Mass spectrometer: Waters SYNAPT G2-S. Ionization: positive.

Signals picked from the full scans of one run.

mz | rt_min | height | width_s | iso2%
110.072 | 12.48 | 8.3e2 | 97 | -
233.079 | 12.48 | 7.5e2 | 97 | -
471.263 | 12.48 | 4.7e2 | 20 | -
301.140 | 12.48 | 4.3e2 | 31 | -
522.231 | 12.48 | 3.8e2 | 20 | -
313.163 | 12.48 | 3.3e2 | 32 | -
229.068 | 12.48 | 3.2e2 | 75 | -
529.315 | 12.48 | 2.8e2 | 23 | -
337.234 | 12.48 | 2.8e2 | 47 | -
274.097 | 12.48 | 2.8e2 | 75 | -
283.225 | 12.48 | 2.6e2 | 51 | -
188.119 | 12.48 | 2.5e2 | 49 | -
702.862 | 12.48 | 2.4e2 | 41 | -
203.130 | 12.48 | 2.2e2 | 20 | -
202.134 | 12.48 | 1.8e2 | 24 | -
122.097 | 12.54 | 1.3e3 | 223 | -
179.064 | 12.54 | 1.3e3 | 231 | -
111.092 | 12.54 | 9.2e2 | 56 | -
107.967 | 12.54 | 6.7e2 | 49 | -
274.172 | 12.54 | 5.0e2 | 48 | -
138.092 | 12.54 | 4.3e2 | 84 | -
270.976 | 12.54 | 4.0e2 | 31 | -
366.139 | 12.54 | 3.8e2 | 56 | -
280.096 | 12.54 | 3.3e2 | 48 | -
137.071 | 12.54 | 3.3e2 | 23 | -
161.108 | 12.54 | 3.1e2 | 72 | -
150.092 | 12.54 | 2.9e2 | 48 | -
289.154 | 12.54 | 2.7e2 | 23 | -
177.140 | 12.54 | 2.5e2 | 16 | -
164.107 | 12.54 | 2.4e2 | 51 | -
191.129 | 12.54 | 2.2e2 | 56 | -
121.077 | 12.54 | 2.0e2 | 39 | -
750.788 | 12.54 | 1.7e2 | 24 | -
152.022 | 12.54 | 1.6e2 | 47 | -
181.096 | 12.61 | 4.7e2 | 28 | -
377.123 | 12.61 | 4.5e2 | 31 | -
150.128 | 12.61 | 4.4e2 | 39 | -
180.113 | 12.61 | 3.7e2 | 31 | -
126.078 | 12.61 | 2.9e2 | 100 | -
445.166 | 12.61 | 2.4e2 | 36 | -
356.192 | 12.61 | 1.9e2 | 23 | -
301.162 | 12.67 | 7.5e2 | 111 | -
387.138 | 12.67 | 4.2e2 | 20 | -
153.114 | 12.67 | 3.4e2 | 167 | -
547.840 | 12.67 | 2.3e2 | 28 | -
401.219 | 12.67 | 2.2e2 | 24 | -
663.454 | 12.75 | 1.4e3 | 13 | -
371.161 | 12.75 | 7.2e2 | 44 | -
377.120 | 12.75 | 5.0e2 | 208 | -
285.132 | 12.75 | 3.9e2 | 72 | -
174.104 | 12.75 | 3.3e2 | 44 | -
302.079 | 12.75 | 2.2e2 | 56 | -
111.067 | 12.75 | 2.0e2 | 39 | -
259.094 | 12.75 | 1.9e2 | 31 | -
333.095 | 12.81 | 5.6e2 | 107 | -
287.147 | 12.81 | 3.6e2 | 44 | -
329.192 | 12.81 | 3.3e2 | 56 | -
289.068 | 12.81 | 3.1e2 | 31 | -
175.123 | 12.81 | 2.3e2 | 47 | -
175.084 | 12.81 | 2.0e2 | 24 | -
163.087 | 12.81 | 1.9e2 | 28 | -
593.219 | 12.81 | 1.4e2 | 20 | -
339.157 | 12.88 | 7.1e2 | 33 | -
355.131 | 12.88 | 4.5e2 | 20 | -
178.160 | 12.88 | 3.5e2 | 56 | -
126.067 | 12.88 | 3.0e2 | 31 | -
192.139 | 12.88 | 2.9e2 | 20 | -
181.112 | 12.88 | 2.7e2 | 24 | -
156.080 | 12.88 | 2.2e2 | 23 | -
162.129 | 12.88 | 1.6e2 | 23 | -
453.853 | 12.88 | 1.5e2 | 28 | -
151.124 | 12.94 | 4.1e2 | 67 | -
313.234 | 12.94 | 3.5e2 | 36 | -
350.254 | 12.94 | 2.8e2 | 67 | -
104.071 | 12.94 | 2.4e2 | 28 | -
109.077 | 13.00 | 7.5e2 | 120 | -
370.869 | 13.00 | 1.9e2 | 28 | -
315.176 | 13.08 | 8.0e2 | 23 | -
123.941 | 13.08 | 6.7e2 | 39 | -
273.132 | 13.08 | 2.9e2 | 23 | -
377.175 | 13.08 | 2.0e2 | 36 | -
102.128 | 13.13 | 1.4e3 | 21 | -
139.915 | 13.13 | 7.1e2 | 56 | -
395.890 | 13.13 | 5.9e2 | 20 | -
250.868 | 13.13 | 4.7e2 | 48 | -
243.941 | 13.13 | 4.7e2 | 56 | -
359.203 | 13.13 | 3.9e2 | 31 | -
190.099 | 13.13 | 3.6e2 | 20 | -
329.229 | 13.13 | 3.1e2 | 44 | -
164.144 | 13.13 | 2.8e2 | 107 | -
146.981 | 13.21 | 2.2e3 | 20 | -
194.118 | 13.21 | 2.0e3 | 20 | -
128.144 | 13.21 | 1.9e3 | 16 | -
174.938 | 13.21 | 1.8e3 | 21 | -
232.896 | 13.21 | 1.8e3 | 21 | -
290.075 | 13.21 | 1.1e3 | 16 | -
216.923 | 13.21 | 1.1e3 | 28 | -
708.812 | 13.21 | 1.1e3 | 20 | -
478.835 | 13.21 | 9.7e2 | 12 | -
640.819 | 13.21 | 8.5e2 | 12 | -
